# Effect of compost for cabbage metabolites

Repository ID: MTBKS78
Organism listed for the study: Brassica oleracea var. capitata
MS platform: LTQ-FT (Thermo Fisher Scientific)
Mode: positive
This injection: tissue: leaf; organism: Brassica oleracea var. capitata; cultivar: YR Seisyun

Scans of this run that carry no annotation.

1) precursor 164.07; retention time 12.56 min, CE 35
strong (>30%): 147.12

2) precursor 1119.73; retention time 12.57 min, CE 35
strong (>30%): 1068.94

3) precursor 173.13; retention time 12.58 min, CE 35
strong (>30%): 156.18
medium (5-30%): 131.34 132.11 155.29
weak (<5%): 145.18

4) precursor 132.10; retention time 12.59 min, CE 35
strong (>30%): 86.12

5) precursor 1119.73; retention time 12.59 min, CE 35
strong (>30%): 429.50 672.33 858.43 957.47 988.07 1091.79
medium (5-30%): 654.41 1061.31

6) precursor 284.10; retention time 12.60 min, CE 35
strong (>30%): 152.12

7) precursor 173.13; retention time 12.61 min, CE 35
strong (>30%): 132.11 156.09
medium (5-30%): 155.21
weak (<5%): 145.17 152.54

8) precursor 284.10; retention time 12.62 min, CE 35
strong (>30%): 152.12

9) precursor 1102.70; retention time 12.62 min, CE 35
strong (>30%): 665.28 666.33 1084.72
medium (5-30%): 339.16 485.31 486.28 514.30 536.29 608.30 647.26 648.35 891.32 892.31 893.35 1043.44 1044.50 1083.79
weak (<5%): 607.31

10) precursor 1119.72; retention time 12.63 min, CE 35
strong (>30%): 749.18 877.40

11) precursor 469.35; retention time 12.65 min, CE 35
strong (>30%): 156.21 229.24 332.16 340.07 353.39 361.78 379.21 381.46 404.90 421.12 427.79 428.41 431.43 436.89 451.48 452.31
medium (5-30%): 248.23 368.05

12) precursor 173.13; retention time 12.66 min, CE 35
strong (>30%): 156.21
medium (5-30%): 132.07 155.14
weak (<5%): 130.97

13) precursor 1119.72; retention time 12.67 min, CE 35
strong (>30%): 692.85 821.05

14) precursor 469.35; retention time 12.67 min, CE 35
strong (>30%): 248.33 334.68 337.44 338.06 446.35 450.84 451.46 459.79
medium (5-30%): 216.20 235.36 266.18 351.09 389.30 409.73 420.93 425.72 427.74 433.38

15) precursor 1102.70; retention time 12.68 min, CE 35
strong (>30%): 647.31 665.26 666.40
medium (5-30%): 339.08 485.32 486.33 598.32 607.29 608.30 648.37 891.31 892.52 893.40 1043.52 1044.40 1074.63 1083.60 1084.55

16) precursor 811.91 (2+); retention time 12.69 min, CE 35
strong (>30%): 680.26 736.82 737.49
medium (5-30%): 666.23 667.06 681.00 723.08 728.09 788.36 789.06 793.66 794.48 802.22 1066.57 1164.55 1165.59 1166.65 1222.55

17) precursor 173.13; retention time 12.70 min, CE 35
strong (>30%): 132.11 156.10
medium (5-30%): 155.08
weak (<5%): 131.18

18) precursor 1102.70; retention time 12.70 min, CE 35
strong (>30%): 647.31 665.28 666.36 1084.66
medium (5-30%): 485.28 486.26 504.29 607.35 648.31 892.51 971.32 1043.39 1044.46 1083.60
weak (<5%): 339.29 487.27 632.33 891.54

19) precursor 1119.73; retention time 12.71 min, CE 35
strong (>30%): 1089.67

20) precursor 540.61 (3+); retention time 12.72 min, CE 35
strong (>30%): 336.11 337.15 404.78 410.90 443.19 509.55 522.52 523.22 533.47 736.66
medium (5-30%): 334.02 341.15 407.49 409.38 471.74 476.22 491.29 504.18

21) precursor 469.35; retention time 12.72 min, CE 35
strong (>30%): 249.19 307.18 336.20 337.78 389.21 433.06 452.39 459.98
medium (5-30%): 191.28 200.03 217.06 283.06 290.15 293.26 327.05 334.41 396.23 450.73

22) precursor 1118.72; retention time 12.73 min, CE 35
strong (>30%): 720.64 912.19 1090.55

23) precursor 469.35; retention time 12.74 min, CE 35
strong (>30%): 353.73 405.36 409.13 411.96 412.79 428.05 451.01 451.93 453.16
medium (5-30%): 249.13 282.18 333.31 336.06 337.22 394.41 398.33 408.11 422.96

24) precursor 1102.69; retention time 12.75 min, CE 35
strong (>30%): 647.30 665.25 666.28
medium (5-30%): 339.09 485.32 486.27 504.31 607.36 648.37 892.31 971.54 1043.37 1044.44 1083.56 1084.60
weak (<5%): 598.32 891.29 970.34

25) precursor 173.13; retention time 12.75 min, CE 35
strong (>30%): 156.09
medium (5-30%): 132.03 155.15
weak (<5%): 131.17 145.14

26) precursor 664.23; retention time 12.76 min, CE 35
strong (>30%): 264.98 306.97 364.35 365.00 611.33 628.70
medium (5-30%): 228.87 232.38 255.13 269.19 287.03 366.50 438.52 454.53 497.06 592.76 598.96 599.88

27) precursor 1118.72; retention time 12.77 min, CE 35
strong (>30%): 537.36 759.64 958.47 959.54
medium (5-30%): 609.36

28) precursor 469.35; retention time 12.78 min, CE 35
strong (>30%): 229.21 308.30 336.26 340.10 341.35 372.47 378.75 379.99 423.29 431.65 433.59 450.94 452.51
medium (5-30%): 142.34 361.28 392.97 404.86 419.28

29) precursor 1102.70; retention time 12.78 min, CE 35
strong (>30%): 647.27 665.22 666.36
medium (5-30%): 339.14 391.31 485.26 486.28 504.26 607.21 648.33 891.59 892.47 970.38 1043.39 1044.43 1083.60 1084.57
weak (<5%): 608.22

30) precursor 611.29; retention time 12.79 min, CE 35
strong (>30%): 397.27 398.28 448.25 449.23
medium (5-30%): 195.12 196.21 236.26 365.17 366.23 368.30 369.24 399.37 436.17 437.14 450.25 578.34 579.38
weak (<5%): 593.25

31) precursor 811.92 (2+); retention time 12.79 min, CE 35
strong (>30%): 680.28 736.80 737.54
medium (5-30%): 666.26 681.02 722.85 723.66 728.15 788.32 789.07 793.62 802.21 1065.52 1066.51 1164.58 1165.57 1166.59 1222.64

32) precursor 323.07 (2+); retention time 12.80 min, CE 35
strong (>30%): 130.07 258.60 285.63 291.65 314.62 387.07 516.07
medium (5-30%): 388.06 396.17 441.20 498.03 517.12 570.12
weak (<5%): 413.04

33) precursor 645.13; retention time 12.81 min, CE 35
strong (>30%): 387.09 516.03 627.18
medium (5-30%): 441.11 498.08

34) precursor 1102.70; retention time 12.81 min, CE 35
strong (>30%): 647.27 665.31 666.26 1084.65
medium (5-30%): 339.15 485.30 486.25 607.12 608.40 648.37 746.29 892.45 893.45 970.61 971.50 1043.49 1044.47 1083.57

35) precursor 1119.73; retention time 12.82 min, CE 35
strong (>30%): 962.75 1077.80

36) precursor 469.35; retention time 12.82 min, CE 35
strong (>30%): 340.09 350.40 394.21
medium (5-30%): 155.03 177.31 211.09 237.10 262.98 324.21 351.54 352.17 353.01 365.03 392.28 403.79 432.91 451.29 460.01

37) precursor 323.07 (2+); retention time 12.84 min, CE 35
strong (>30%): 130.09 258.61 285.62 291.66 314.79 387.10 516.07
medium (5-30%): 314.18 388.21 396.17 412.92 441.09 517.20 570.13
weak (<5%): 498.17

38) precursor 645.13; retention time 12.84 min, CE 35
strong (>30%): 387.13 516.11
medium (5-30%): 441.03 498.11 627.10

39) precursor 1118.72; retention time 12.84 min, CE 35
strong (>30%): 1008.63

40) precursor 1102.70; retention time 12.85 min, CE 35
strong (>30%): 665.25 666.25
medium (5-30%): 339.24 485.25 486.29 607.21 647.29 648.28 891.33 892.33 1043.52 1044.49 1083.79 1084.62
weak (<5%): 514.31 608.18 632.23 970.45

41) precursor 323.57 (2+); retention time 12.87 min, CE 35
strong (>30%): 130.05 258.71 268.15 285.76 291.55 314.54 315.30 386.98 516.05
medium (5-30%): 259.59 292.25 388.04 389.13 395.99 441.01 517.06 518.05 570.08

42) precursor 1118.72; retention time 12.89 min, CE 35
strong (>30%): 667.51

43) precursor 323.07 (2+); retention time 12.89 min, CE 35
strong (>30%): 130.19 258.66 285.62 291.69 314.63 387.11 516.09
medium (5-30%): 286.26 388.16 396.04 441.14 517.22 570.14
weak (<5%): 339.16

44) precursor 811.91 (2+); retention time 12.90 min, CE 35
strong (>30%): 680.24 737.13
medium (5-30%): 666.61 681.03 722.87 728.19 736.43 788.45 789.15 793.70 802.20 1066.52 1164.57 1165.58 1166.58 1222.58
weak (<5%): 665.99 723.59

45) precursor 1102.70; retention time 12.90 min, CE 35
strong (>30%): 647.30 665.29 666.37
medium (5-30%): 339.15 485.32 486.23 607.28 608.31 648.42 891.70 892.58 1043.44 1044.50 1083.56 1084.61
weak (<5%): 504.07 971.54 988.50

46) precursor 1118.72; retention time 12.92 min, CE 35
strong (>30%): 873.89

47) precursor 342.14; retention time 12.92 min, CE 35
strong (>30%): 180.15

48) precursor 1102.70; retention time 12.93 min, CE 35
strong (>30%): 665.26 666.31
medium (5-30%): 339.21 485.35 486.36 607.33 647.31 648.34 891.48 892.38 1043.39 1044.57 1083.54 1084.58
weak (<5%): 504.38 745.50 834.29

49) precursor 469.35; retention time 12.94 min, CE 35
strong (>30%): 237.19 249.24 295.15 338.11 350.90 371.33 427.83 433.31 445.73 450.80 451.46 460.55
medium (5-30%): 189.04 308.14 363.41 404.92 407.08 425.06

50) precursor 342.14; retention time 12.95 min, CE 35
strong (>30%): 180.09

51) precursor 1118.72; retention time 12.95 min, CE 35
strong (>30%): 609.51 747.12 890.20

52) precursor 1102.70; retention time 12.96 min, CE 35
strong (>30%): 665.28 666.39 1084.58
medium (5-30%): 339.23 485.29 486.22 607.21 647.17 648.34 891.43 892.40 971.57 1043.37 1044.42 1083.56
weak (<5%): 391.41 893.44

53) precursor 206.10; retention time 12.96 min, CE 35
strong (>30%): 160.08 170.10 188.09
medium (5-30%): 142.09

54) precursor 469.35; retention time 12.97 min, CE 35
strong (>30%): 451.04
medium (5-30%): 235.43 259.98 265.64 290.35 335.15 336.12 336.85 337.98 387.28 389.38 394.30 405.80 421.08 423.26 424.31 453.26 459.67

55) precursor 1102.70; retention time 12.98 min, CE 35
strong (>30%): 647.24 665.24 666.33 1084.57
medium (5-30%): 339.21 485.33 486.24 504.18 607.39 648.41 891.30 892.42 893.39 970.49 971.50 1043.49 1044.48 1083.60

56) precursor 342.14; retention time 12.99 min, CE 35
strong (>30%): 180.10

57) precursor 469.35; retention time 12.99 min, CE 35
strong (>30%): 236.24 244.03 308.50 340.22 354.81 393.07 401.76 403.38 427.02 429.32 451.36 460.07
medium (5-30%): 234.96 251.11 325.32 413.05 440.87 448.04

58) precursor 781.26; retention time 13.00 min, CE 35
strong (>30%): 308.24 442.09 553.24 619.15 620.69 646.64 661.11 664.37 683.35 697.37 758.38 762.43 764.45
medium (5-30%): 458.51 467.39 490.52 501.81 618.23

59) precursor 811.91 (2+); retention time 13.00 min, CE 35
strong (>30%): 680.27 736.81 737.51
medium (5-30%): 666.28 681.02 722.95 788.33 789.02 793.64 802.25 1065.61 1066.53 1164.56 1165.62 1166.59 1222.63
weak (<5%): 667.05 728.53

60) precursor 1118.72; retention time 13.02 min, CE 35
strong (>30%): 667.70 1029.18 1074.24 1100.77
medium (5-30%): 775.93
